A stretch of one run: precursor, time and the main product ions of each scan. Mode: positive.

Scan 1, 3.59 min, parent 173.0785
M/Z	Int.
74.9272	69
127.9621	53
131.9480	28
132.9220	55
138.9639	55
149.9241	71
149.9674	53
150.0106	83
155.9704	110
167.9572	39
170.9585	60
173.0777	1000

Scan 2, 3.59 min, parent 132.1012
M/Z	Int.
86.0966	118
90.9068	114
122.0185	177
132.0983	1000

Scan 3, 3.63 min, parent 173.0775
M/Z	Int.
86.0965	87
131.9301	177
132.0014	72
142.9651	79
149.9353	162
155.9767	94
167.9500	76
173.0759	1000

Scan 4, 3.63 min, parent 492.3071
M/Z	Int.
86.0949	60
104.1054	288
105.1102	50
124.9973	112
184.0720	575
185.0716	47
233.0395	55
235.9003	55
320.0448	63
396.9719	47
425.9732	47
431.2207	60
437.1849	68
440.1788	47
446.9975	52
489.5437	58
490.2914	326
492.3104	1000

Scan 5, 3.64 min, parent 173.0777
M/Z	Int.
90.9028	38
125.0235	77
130.9401	47
131.9195	72
131.9346	99
141.1140	36
143.9736	63
149.9389	140
150.0155	27
151.0259	70
151.9368	43
155.9740	88
173.0777	1000

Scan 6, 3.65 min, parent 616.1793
M/Z	Int.
130.0479	70
346.8178	56
357.2779	63
373.8556	63
381.1418	61
469.0599	83
469.2240	91
498.1501	260
499.1533	80
500.1611	61
531.7558	58
555.1473	76
557.1176	96
557.1638	661
558.1727	191
614.1887	106
614.2971	56
616.1743	1000

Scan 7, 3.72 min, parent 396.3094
M/Z	Int.
81.0677	26
85.0290	209
121.0994	36
135.0013	31
186.0853	27
198.9975	25
207.0604	35
212.2724	51
214.1274	36
267.1647	25
275.1079	29
301.7020	32
312.8384	24
328.1577	27
337.9424	44
342.2255	41
363.0130	30
396.3123	1000

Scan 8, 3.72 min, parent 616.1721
M/Z	Int.
313.1920	107
329.9541	104
359.2624	116
365.8477	97
410.9965	113
416.7932	104
448.9281	107
498.1596	223
502.2814	113
523.1104	116
538.8837	182
543.8509	97
555.1695	101
557.1647	305
558.1588	120
599.0238	116
599.3789	132
616.1795	1000

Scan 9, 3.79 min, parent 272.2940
M/Z	Int.
99.0497	175
104.0972	97
121.0641	93
140.9814	86
157.0078	128
157.9890	144
163.0293	82
174.0195	82
178.0105	117
185.9853	70
187.1012	97
189.9672	51
204.1741	82
214.9338	89
215.0421	101
229.9355	78
241.0494	82
272.2935	1000

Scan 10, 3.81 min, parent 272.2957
M/Z	Int.
85.1010	109
108.0870	47
128.9527	62
131.0017	83
135.9688	56
145.0609	71
157.0862	127
168.9583	59
179.8922	53
197.1105	80
210.9370	65
216.1116	71
229.9856	107
256.0028	62
269.6991	71
272.2960	1000

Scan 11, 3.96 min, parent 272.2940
M/Z	Int.
131.0039	47
183.0360	83
199.9142	59
203.0627	59
227.0695	62
228.1396	53
233.0716	91
248.0501	59
254.2856	100
272.2943	1000

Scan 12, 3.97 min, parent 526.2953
M/Z	Int.
93.0668	68
133.1027	112
149.1050	48
160.1332	48
243.8727	83
272.0933	69
303.0338	46
310.0848	48
357.0867	46
383.2650	51
385.2059	61
385.2725	1000
386.2798	157
388.2870	51
465.0950	48
504.0249	53
524.2718	131
526.2970	238

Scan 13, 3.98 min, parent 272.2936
M/Z	Int.
139.0308	91
145.1006	84
190.9555	65
194.9848	110
212.1480	68
236.0892	78
239.0958	71
244.8993	78
272.2931	1000

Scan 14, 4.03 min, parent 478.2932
M/Z	Int.
142.0243	124
145.1033	157
147.1156	124
149.0085	167
192.0838	143
263.2429	181
287.2110	186
297.0594	138
299.0922	152
306.2839	219
307.2983	129
337.2755	1000
338.2651	181
341.1067	148
389.2342	176
418.2550	124
476.3297	157
478.2871	886

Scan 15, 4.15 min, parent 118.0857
M/Z	Int.
90.0101	103
118.0855	1000

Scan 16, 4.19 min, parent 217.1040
M/Z	Int.
80.9491	42
98.9200	48
135.0868	85
135.9275	58
150.9678	87
153.9364	45
156.0995	48
174.9597	53
175.9164	61
192.9784	103
199.1387	48
214.1006	87
217.1053	1000

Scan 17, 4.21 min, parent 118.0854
M/Z	Int.
98.0046	70
115.0561	82
118.0845	1000

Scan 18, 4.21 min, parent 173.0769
M/Z	Int.
131.9304	43
132.9557	48
140.9509	41
141.0716	69
143.9991	104
149.9366	61
150.0094	53
150.9690	53
160.9603	48
167.9814	86
173.0752	1000

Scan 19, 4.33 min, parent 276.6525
M/Z	Int.
115.9638	267
139.0311	645
142.9077	311
160.1814	667
167.0420	444
172.9495	422
184.0743	867
188.9307	533
203.1344	1000
209.9833	578
214.9408	711
223.9457	467
225.9974	355
228.9277	733
232.9440	422
261.0255	533
275.1508	422

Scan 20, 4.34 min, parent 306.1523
M/Z	Int.
91.0426	809
97.1013	553
104.1091	681
123.1188	489
136.9312	1000
210.9148	447
210.9767	830
212.2418	489
217.9870	447
239.2460	447
240.0955	851
254.9968	596
258.0185	468
277.1389	851
282.8769	489
286.1528	532
288.8071	511
304.3032	489

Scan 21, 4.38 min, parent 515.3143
M/Z	Int.
86.0967	64
104.1075	353
105.1086	54
155.0077	58
187.0464	60
187.9631	60
256.8615	62
267.9745	74
310.0125	72
313.2434	62
314.2791	130
359.1699	87
452.2047	72
459.2456	1000
460.2462	118
478.3210	109
490.8452	62
515.3091	624

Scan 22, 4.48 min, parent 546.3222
M/Z	Int.
142.0276	106
144.0131	156
181.0443	106
184.0708	176
233.0588	136
277.0663	99
308.0822	99
319.2615	132
399.2632	156
417.2814	179
434.7593	106
467.7312	132
493.1892	103
526.4836	159
537.0011	103
542.8954	176
544.3420	126
546.3210	1000

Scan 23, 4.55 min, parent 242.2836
M/Z	Int.
83.0864	103
85.1004	89
129.9829	81
130.9998	94
171.0081	67
185.0085	78
195.9883	67
223.0028	50
242.2850	1000

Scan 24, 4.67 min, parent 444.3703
M/Z	Int.
85.0261	151
144.0992	111
145.1059	58
224.0407	51
227.1833	58
231.1538	40
251.1914	54
315.1856	65
317.2173	40
353.1525	47
383.3216	44
385.1506	63
385.9796	44
398.2356	51
400.1328	46
426.7083	68
437.1816	42
444.3685	1000

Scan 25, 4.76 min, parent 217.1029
M/Z	Int.
114.9564	32
115.9576	79
133.9295	177
139.9998	63
149.0109	69
171.9551	79
192.9695	87
194.9831	47
202.0273	90
207.0278	63
217.1043	1000

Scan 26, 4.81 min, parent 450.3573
M/Z	Int.
85.0273	152
93.0607	69
95.0875	99
144.1008	113
151.1502	91
159.1139	80
203.9893	61
213.9391	66
217.9996	86
236.9241	86
308.8258	64
334.9845	94
352.9971	66
353.0171	72
364.9306	72
371.1563	61
448.3486	77
450.3579	1000

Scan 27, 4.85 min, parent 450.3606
M/Z	Int.
107.0887	120
144.1014	93
160.0610	96
161.1360	93
200.0409	124
238.9279	96
278.8964	100
299.3061	93
309.0342	104
312.8139	93
319.1879	93
360.9008	135
400.4215	93
400.9807	108
406.9080	131
412.9116	112
429.8435	112
450.3595	1000

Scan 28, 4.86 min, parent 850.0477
M/Z	Int.
159.0741	96
181.0908	93
306.2050	123
319.9390	126
325.1811	90
423.2056	93
507.0169	96
524.2691	123
524.8468	93
655.9675	133
675.9843	173
762.5463	100
791.5790	100
808.0046	1000
808.1130	93
808.9966	262
811.5209	110
850.0485	472

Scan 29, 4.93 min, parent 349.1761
M/Z	Int.
164.9877	57
169.0833	115
196.9854	94
198.1525	71
216.9197	71
242.9308	77
251.0780	91
281.0939	67
283.8529	141
308.8137	74
310.9309	77
314.2203	74
315.8793	71
322.9990	81
325.2218	71
346.3029	74
347.1652	128
349.1791	1000

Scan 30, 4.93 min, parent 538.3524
M/Z	Int.
98.9847	90
147.1162	82
173.0247	76
184.0721	1000
185.0779	88
269.0955	78
319.9588	66
322.9598	57
325.2135	59
363.3003	123
364.2953	104
487.8761	68
489.7990	57
498.4869	61
507.4926	74
510.5108	64
511.7567	68
538.3509	709

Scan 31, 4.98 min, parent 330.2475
M/Z	Int.
76.0207	112
88.0421	162
139.0535	108
141.0691	112
176.1108	112
176.8880	137
178.0706	154
180.8734	141
205.0868	137
226.2614	104
227.8415	112
241.9685	120
285.2438	129
299.8819	120
307.0389	116
318.9235	120
324.8405	120
330.2448	1000

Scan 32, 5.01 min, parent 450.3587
M/Z	Int.
81.0688	55
85.0274	152
97.1040	28
105.0722	32
110.1056	27
131.0833	46
210.1575	28
212.0514	34
243.2069	42
286.9542	31
364.6723	29
366.7017	34
368.4324	32
389.2694	84
429.9805	29
433.1642	28
437.0689	31
450.3595	1000

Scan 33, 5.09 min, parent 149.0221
M/Z	Int.
92.8969	34
113.9368	35
116.9710	33
121.0263	121
130.0874	41
144.9766	35
149.0233	1000

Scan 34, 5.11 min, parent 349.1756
M/Z	Int.
87.0406	86
89.0562	103
127.0636	83
136.0568	69
142.0271	76
172.9508	52
184.0730	83
226.9440	48
233.1077	114
245.9760	152
261.0093	62
319.8746	86
346.9601	83
346.9982	79
347.1560	83
347.1817	90
349.1745	1000

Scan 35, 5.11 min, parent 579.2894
M/Z	Int.
120.9673	100
145.9919	112
188.0561	104
195.0002	100
217.1102	154
240.9200	108
292.9924	120
301.0875	116
301.1406	1000
302.1496	668
331.1846	100
337.0581	120
375.8430	116
435.1902	104
517.1537	100
536.5275	120
545.4978	112
551.9528	108

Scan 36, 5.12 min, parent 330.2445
M/Z	Int.
86.0951	126
97.0986	86
114.9218	79
116.9711	86
184.0746	126
184.9201	97
191.1801	101
226.2568	155
238.0889	90
239.2558	79
240.1134	115
240.2600	119
241.1137	79
246.8460	83
295.0182	83
324.0438	94
328.7078	122
330.2445	1000

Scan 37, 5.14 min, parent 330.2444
M/Z	Int.
82.9421	149
134.0270	108
166.9642	122
207.2144	126
208.9335	131
223.1148	167
226.2493	243
275.1005	140
282.9012	99
284.2393	252
285.1382	135
293.2537	108
303.9701	104
308.8868	104
311.1671	140
314.0888	113
314.2184	108
330.2473	1000

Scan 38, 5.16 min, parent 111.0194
M/Z	Int.
88.0033	413
88.0216	128
88.9996	145
96.0085	1000
97.0033	308
99.0070	186
100.0136	151
106.0123	331
109.0166	360
111.0193	238

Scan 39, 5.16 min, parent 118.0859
M/Z	Int.
117.0701	396
117.9585	76
118.0852	1000
118.1523	40

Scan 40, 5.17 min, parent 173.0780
M/Z	Int.
113.9368	43
122.0968	56
126.0862	67
131.9759	46
149.9396	69
149.9634	46
153.9362	56
170.0610	82
173.0763	1000

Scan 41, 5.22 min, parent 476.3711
M/Z	Int.
85.0266	80
128.0344	83
135.1221	111
154.9433	90
179.9754	94
194.0401	115
202.1328	83
298.8952	128
331.1839	83
341.8737	118
356.2334	104
381.4557	212
401.1928	90
416.1874	90
429.8352	128
442.3422	122
459.2895	87
476.3781	1000

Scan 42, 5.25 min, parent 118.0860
M/Z	Int.
76.9335	53
118.0846	1000

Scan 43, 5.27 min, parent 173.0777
M/Z	Int.
114.9505	70
126.9691	95
127.9782	48
143.9966	55
149.9404	172
150.9655	205
156.9767	77
167.9424	55
173.0764	1000

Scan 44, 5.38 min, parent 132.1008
M/Z	Int.
86.0952	1000
90.9474	138
97.0103	109
108.9866	54
113.9660	113
121.9712	146
128.9619	79
132.0970	653

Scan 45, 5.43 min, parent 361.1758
M/Z	Int.
136.9282	65
160.1563	123
164.0808	92
171.1111	99
184.0722	68
239.9466	96
243.9594	106
301.2697	72
308.8571	75
320.8333	103
329.8383	86
335.0060	68
337.2101	65
348.6666	89
359.2042	68
359.2589	86
359.3724	99
361.1776	1000

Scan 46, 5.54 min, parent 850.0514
M/Z	Int.
120.0774	80
184.0746	78
185.1016	69
227.0733	98
265.9716	61
337.2015	57
390.4576	67
504.9850	59
528.2529	65
563.9595	63
582.4117	57
638.8052	59
655.9807	61
675.9785	139
731.4673	71
808.0000	1000
809.0025	173
850.0424	392

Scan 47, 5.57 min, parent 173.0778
M/Z	Int.
84.9594	74
109.9705	49
114.0505	84
128.9211	55
130.9408	38
131.9291	57
133.9288	60
143.9734	49
149.9162	49
149.9402	74
149.9599	158
153.9500	38
154.9668	163
167.9347	60
167.9695	71
173.0785	1000

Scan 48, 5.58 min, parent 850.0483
M/Z	Int.
121.0905	90
129.0657	85
187.1065	80
274.9585	85
308.1632	72
339.7766	72
544.9642	117
553.8923	85
563.9698	92
675.9847	190
746.0731	105
807.9976	1000
808.0907	82
808.9992	376
816.3298	105
838.2802	90
847.2684	122
850.0374	307

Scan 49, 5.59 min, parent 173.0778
M/Z	Int.
114.9374	53
128.1087	106
131.9279	69
143.9387	47
151.9366	44
155.1040	69
155.9723	61
159.9579	72
167.9434	53
168.9803	56
173.0764	1000

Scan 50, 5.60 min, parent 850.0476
M/Z	Int.
86.0971	88
227.9268	110
299.9324	166
325.1712	142
384.1688	83
438.2798	88
482.9635	80
504.7929	86
516.3286	80
536.8915	91
543.9778	99
637.7069	83
675.9918	174
773.7263	126
808.0007	1000
808.9931	136
848.3480	86
850.0502	628

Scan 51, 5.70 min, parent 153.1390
M/Z	Int.
107.0544	142
112.0001	106
131.0044	126
133.9308	85
141.9929	53
153.1387	1000

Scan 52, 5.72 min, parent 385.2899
M/Z	Int.
124.0883	134
128.0579	82
192.9780	62
217.9357	72
223.1188	78
236.9926	78
267.2072	78
274.9096	69
277.9179	75
293.1747	108
298.9692	75
307.9487	101
331.2228	144
339.2134	78
342.8404	121
361.8669	69
364.8570	95
385.2937	1000

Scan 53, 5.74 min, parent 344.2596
M/Z	Int.
109.0995	77
136.0562	115
136.9608	115
163.0795	115
215.0867	80
217.0727	118
240.2671	244
243.8551	87
255.9205	77
273.8896	105
278.8845	91
282.9657	136
283.1562	98
327.2358	223
329.2790	112
342.2823	216
342.3096	84
344.2583	1000

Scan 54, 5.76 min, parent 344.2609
M/Z	Int.
117.0758	184
134.9270	105
138.9239	88
158.9912	113
163.0616	105
177.1644	134
182.0798	142
233.8574	96
240.2312	138
242.9368	96
317.1212	142
324.2915	121
324.6660	96
327.2833	92
327.9652	109
342.1928	100
342.2802	134
344.2589	1000

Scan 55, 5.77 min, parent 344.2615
M/Z	Int.
87.0208	89
105.0409	96
121.1014	82
127.1515	92
130.0875	99
139.0724	82
143.0829	102
185.0171	99
197.0738	85
225.9082	106
240.2325	140
240.2648	154
241.2650	85
295.0412	82
328.2346	109
329.2744	106
330.8447	109
344.2613	1000

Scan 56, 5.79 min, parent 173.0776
M/Z	Int.
78.9352	44
90.9010	65
108.9598	62
131.9285	48
133.9286	129
142.9430	62
143.9908	88
149.0056	58
149.9381	106
149.9588	65
151.9355	62
167.9721	74
173.0801	1000

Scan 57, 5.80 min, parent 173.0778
M/Z	Int.
90.9470	67
100.0769	92
129.9960	117
131.9294	110
133.9282	163
144.9657	113
150.0149	173
151.9603	71
154.9626	102
173.0793	1000

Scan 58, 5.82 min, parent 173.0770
M/Z	Int.
98.9529	53
125.9651	58
148.9753	56
149.9394	50
149.9588	61
167.9459	82
169.9498	105
173.0780	1000

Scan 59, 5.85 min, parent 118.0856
M/Z	Int.
115.9618	163
118.0859	1000

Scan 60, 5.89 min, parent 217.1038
M/Z	Int.
115.9606	101
133.9303	230
148.9282	78
172.9344	65
174.9591	55
176.1060	42
176.9565	84
183.0139	71
192.9064	68
193.9859	65
195.0165	68
217.1050	1000

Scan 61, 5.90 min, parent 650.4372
M/Z	Int.
184.0730	1000
185.0739	49
313.1638	31
353.2676	41
414.9298	34
422.1442	41
466.9478	31
483.7542	34
630.4107	34
650.4420	625

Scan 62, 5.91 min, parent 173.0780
M/Z	Int.
85.0907	42
117.0686	95
124.9572	80
125.9617	74
125.9846	89
131.9308	95
132.9529	77
133.9276	65
149.9379	92
149.9608	83
153.9578	95
154.9364	71
155.9780	113
160.1279	104
173.0758	1000

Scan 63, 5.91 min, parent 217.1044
M/Z	Int.
74.9311	57
123.8919	49
148.9333	62
169.0239	31
176.9540	49
184.0527	65
185.0698	104
192.9672	49
195.0181	62
214.1199	83
217.1035	1000

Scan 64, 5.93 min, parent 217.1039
M/Z	Int.
107.0331	65
117.0673	56
133.9301	85
133.9703	43
134.9400	99
135.1149	135
149.0177	70
165.8854	43
169.9512	72
174.9528	43
176.0204	40
189.0351	47
203.1347	74
212.9870	47
213.0520	56
217.1043	1000

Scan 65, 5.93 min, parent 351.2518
M/Z	Int.
121.0970	70
137.0413	92
138.0453	56
140.8895	42
151.0500	120
155.0725	106
195.0262	63
225.0502	56
227.0368	92
270.0361	70
274.0154	113
276.1284	95
327.9499	70
348.7388	92
349.1766	49
349.2434	95
351.2486	1000

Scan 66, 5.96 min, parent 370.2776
M/Z	Int.
76.0172	61
121.0305	52
124.0896	58
125.0384	67
126.0282	58
129.0750	56
131.0013	56
140.9851	50
151.8922	63
173.1339	44
254.2452	52
299.0555	63
320.9785	52
324.2690	111
324.3275	52
345.9822	48
363.1690	48
370.2779	1000

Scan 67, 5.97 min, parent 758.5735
M/Z	Int.
115.9628	35
124.9882	35
171.1113	35
184.0727	1000
185.0782	43
265.2576	49
308.8987	30
387.2393	37
572.4770	40
577.5227	70
578.5397	36
669.2574	33
712.8522	42
713.9563	51
717.2554	35
755.5230	39
756.5457	32
758.5695	359

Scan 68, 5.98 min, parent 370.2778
M/Z	Int.
88.0207	61
93.0691	198
97.0084	64
109.1027	75
131.0836	56
134.0179	80
142.0173	83
160.0451	51
193.0921	67
266.2874	222
273.2544	59
280.2576	56
290.2898	128
308.2431	88
329.1812	56
339.9464	53
353.2451	107
370.2779	1000

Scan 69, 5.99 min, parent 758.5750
M/Z	Int.
166.0624	35
167.0041	30
171.0028	30
184.0735	1000
253.1068	39
257.2439	36
282.8574	37
353.1648	35
443.9011	38
521.3474	31
577.5118	30
610.3641	38
615.4785	32
639.7520	35
734.8505	38
754.5499	41
758.5706	387

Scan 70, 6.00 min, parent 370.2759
M/Z	Int.
93.0735	149
103.0479	154
121.1030	120
137.1305	255
148.0857	163
149.9374	111
158.8810	115
190.0172	168
213.0144	101
213.0364	101
266.2798	197
281.2391	96
287.0041	96
305.8493	115
324.2780	139
324.8795	106
357.8497	135
370.2797	1000

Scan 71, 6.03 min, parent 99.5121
M/Z	Int.
87.0078	764
88.0044	709
92.9464	436
96.0095	545
97.0062	1000
97.0296	509

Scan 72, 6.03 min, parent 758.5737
M/Z	Int.
124.9968	49
157.1218	36
166.0725	45
184.0729	1000
185.0748	52
319.9574	34
517.2302	31
577.5255	48
616.1881	35
686.7157	31
722.3127	42
754.5309	34
755.5545	32
758.5641	328

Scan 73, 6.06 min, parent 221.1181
M/Z	Int.
80.9455	63
130.9770	85
140.0009	88
147.0892	88
149.0108	211
151.1082	103
153.0728	76
155.9729	79
164.1205	45
165.0701	66
184.0990	94
187.9654	69
201.0851	51
204.0851	85
221.1199	1000

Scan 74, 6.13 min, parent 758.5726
M/Z	Int.
184.0730	1000
245.9554	32
337.9724	36
575.5127	33
577.5167	64
713.9575	36
754.5584	41
755.5295	55
756.5362	31
758.5667	391

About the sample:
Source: Mus musculus
MS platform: maXis
Health: autism spectrum disorder model
Dataset: CalTech murine model autism study 1st set
